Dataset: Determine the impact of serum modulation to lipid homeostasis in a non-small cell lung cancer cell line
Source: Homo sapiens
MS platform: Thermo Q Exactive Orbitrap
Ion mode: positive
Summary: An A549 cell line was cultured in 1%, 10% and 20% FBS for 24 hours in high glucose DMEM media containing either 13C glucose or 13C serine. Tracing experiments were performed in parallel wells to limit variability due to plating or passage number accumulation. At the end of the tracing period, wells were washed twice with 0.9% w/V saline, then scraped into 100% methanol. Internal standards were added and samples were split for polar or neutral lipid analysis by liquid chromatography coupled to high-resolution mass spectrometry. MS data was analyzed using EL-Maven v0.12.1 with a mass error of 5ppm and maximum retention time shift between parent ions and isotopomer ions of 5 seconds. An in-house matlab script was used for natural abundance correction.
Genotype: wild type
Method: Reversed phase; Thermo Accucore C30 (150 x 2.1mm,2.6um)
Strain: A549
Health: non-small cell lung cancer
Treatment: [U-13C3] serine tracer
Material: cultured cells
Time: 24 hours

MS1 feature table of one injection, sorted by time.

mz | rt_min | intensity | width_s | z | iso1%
429.209 | 2.30 | 1.1e5 | 13 | - | -
508.275 | 2.30 | 1.1e5 | 27 | - | -
273.133 | 2.30 | 1.0e5 | 15 | - | -
320.206 | 2.31 | 7.3e5 | 33 | - | -
332.206 | 2.31 | 6.5e5 | 32 | - | -
327.120 | 2.31 | 4.8e5 | 29 | - | -
457.240 | 2.31 | 3.2e5 | 25 | - | -
430.243 | 2.31 | 2.9e5 | 32 | - | -
423.235 | 2.31 | 2.6e5 | 24 | - | -
239.127 | 2.31 | 2.6e5 | 10 | - | -
380.227 | 2.31 | 2.4e5 | 32 | - | -
385.220 | 2.31 | 2.3e5 | 28 | - | -
451.229 | 2.31 | 2.3e5 | 22 | - | -
351.120 | 2.31 | 2.1e5 | 25 | - | -
311.183 | 2.31 | 2.1e5 | 12 | - | -
315.180 | 2.31 | 2.0e5 | 31 | - | -
444.258 | 2.31 | 2.0e5 | 34 | - | -
279.159 | 2.31 | 2.0e5 | 28 | - | -
260.185 | 2.31 | 1.7e5 | 31 | - | -
256.154 | 2.31 | 1.7e5 | 23 | - | -
349.198 | 2.31 | 1.7e5 | 26 | - | -
399.236 | 2.31 | 1.4e5 | 29 | - | -
391.209 | 2.31 | 1.4e5 | 22 | - | -
356.206 | 2.31 | 1.3e5 | 30 | - | -
333.167 | 2.31 | 1.3e5 | 13 | - | -
249.148 | 2.31 | 1.2e5 | 34 | - | -
535.215 | 2.31 | 1.2e5 | 25 | - | -
215.127 | 2.31 | 1.2e5 | 31 | - | -
407.146 | 2.31 | 1.1e5 | 25 | - | -
466.264 | 2.31 | 1.1e5 | 36 | - | -
410.238 | 2.31 | 9.8e4 | 5 | - | -
302.196 | 2.32 | 6.9e5 | 31 | - | -
448.254 | 2.32 | 4.7e5 | 32 | - | -
341.194 | 2.32 | 3.0e5 | 30 | - | -
395.146 | 2.32 | 2.9e5 | 28 | - | -
323.125 | 2.32 | 2.1e5 | 28 | - | -
213.112 | 2.32 | 1.8e5 | 26 | - | -
229.143 | 2.32 | 1.5e5 | 32 | - | -
437.157 | 2.32 | 1.3e5 | 23 | - | -
281.078 | 2.32 | 1.3e5 | 24 | - | -
428.264 | 2.32 | 1.2e5 | 36 | - | -
419.247 | 2.32 | 1.1e5 | 3 | - | -
489.209 | 2.32 | 1.0e5 | 14 | - | -
358.222 | 2.33 | 4.3e5 | 32 | - | -
271.154 | 2.33 | 2.5e5 | 28 | - | -
323.183 | 2.33 | 2.4e5 | 27 | - | -
223.133 | 2.33 | 1.8e5 | 31 | - | -
337.199 | 2.33 | 1.7e5 | 29 | - | -
225.112 | 2.33 | 1.5e5 | 25 | - | -
287.149 | 2.33 | 1.4e5 | 26 | - | -
293.078 | 2.33 | 1.4e5 | 25 | - | -
243.159 | 2.33 | 1.1e5 | 21 | - | -
355.115 | 2.34 | 5.7e5 | 27 | - | -
367.151 | 2.34 | 3.6e5 | 29 | - | -
411.177 | 2.34 | 2.8e5 | 30 | - | -
417.188 | 2.34 | 1.4e5 | 26 | - | -
431.167 | 2.34 | 1.4e5 | 31 | - | -
285.109 | 2.34 | 1.4e5 | 26 | - | -
494.295 | 2.34 | 1.3e5 | 41 | - | -
413.157 | 2.35 | 4.9e5 | 29 | - | -
353.193 | 2.35 | 4.4e5 | 23 | - | -
462.269 | 2.35 | 3.1e5 | 36 | - | -
446.274 | 2.35 | 3.0e5 | 42 | - | -
359.146 | 2.35 | 2.9e5 | 28 | - | -
379.209 | 2.35 | 2.3e5 | 22 | - | -
379.151 | 2.35 | 2.3e5 | 29 | - | -
283.153 | 2.35 | 2.2e5 | 31 | - | -
253.143 | 2.35 | 1.9e5 | 31 | - | -
502.300 | 2.35 | 1.5e5 | 35 | - | -
548.306 | 2.35 | 1.4e5 | 41 | - | -
433.262 | 2.35 | 1.3e5 | 30 | - | -
426.218 | 2.35 | 1.3e5 | 22 | - | -
443.167 | 2.35 | 1.2e5 | 26 | - | -
435.234 | 2.35 | 1.2e5 | 6 | - | -
508.311 | 2.35 | 1.2e5 | 37 | - | -
401.157 | 2.36 | 4.6e5 | 31 | - | -
450.269 | 2.36 | 3.8e5 | 42 | - | -
290.196 | 2.36 | 3.2e5 | 31 | - | -
413.120 | 2.36 | 3.0e5 | 46 | - | -
239.127 | 2.36 | 2.5e5 | 14 | - | -
297.109 | 2.36 | 2.2e5 | 26 | - | -
422.238 | 2.36 | 1.8e5 | 34 | - | -
504.280 | 2.36 | 1.8e5 | 35 | - | -
384.149 | 2.36 | 1.4e5 | 25 | - | -
467.204 | 2.36 | 1.4e5 | 30 | - | -
289.164 | 2.36 | 1.4e5 | 26 | - | -
451.172 | 2.36 | 1.2e5 | 29 | - | -
513.246 | 2.36 | 1.1e5 | 27 | - | -
548.343 | 2.36 | 9.9e4 | 41 | - | -
334.222 | 2.37 | 3.3e5 | 37 | - | -
520.311 | 2.37 | 1.5e5 | 54 | - | -
541.298 | 2.37 | 1.1e5 | 9 | - | -
370.222 | 2.37 | 1.1e5 | 20 | - | -
536.306 | 2.37 | 1.1e5 | 24 | - | -
287.089 | 2.37 | 9.6e4 | 20 | - | -
418.243 | 2.38 | 5.9e5 | 37 | - | -
436.254 | 2.38 | 4.2e5 | 35 | - | -
371.146 | 2.38 | 3.7e5 | 31 | - | -
427.172 | 2.38 | 3.1e5 | 31 | - | -
255.159 | 2.38 | 2.7e5 | 31 | - | -
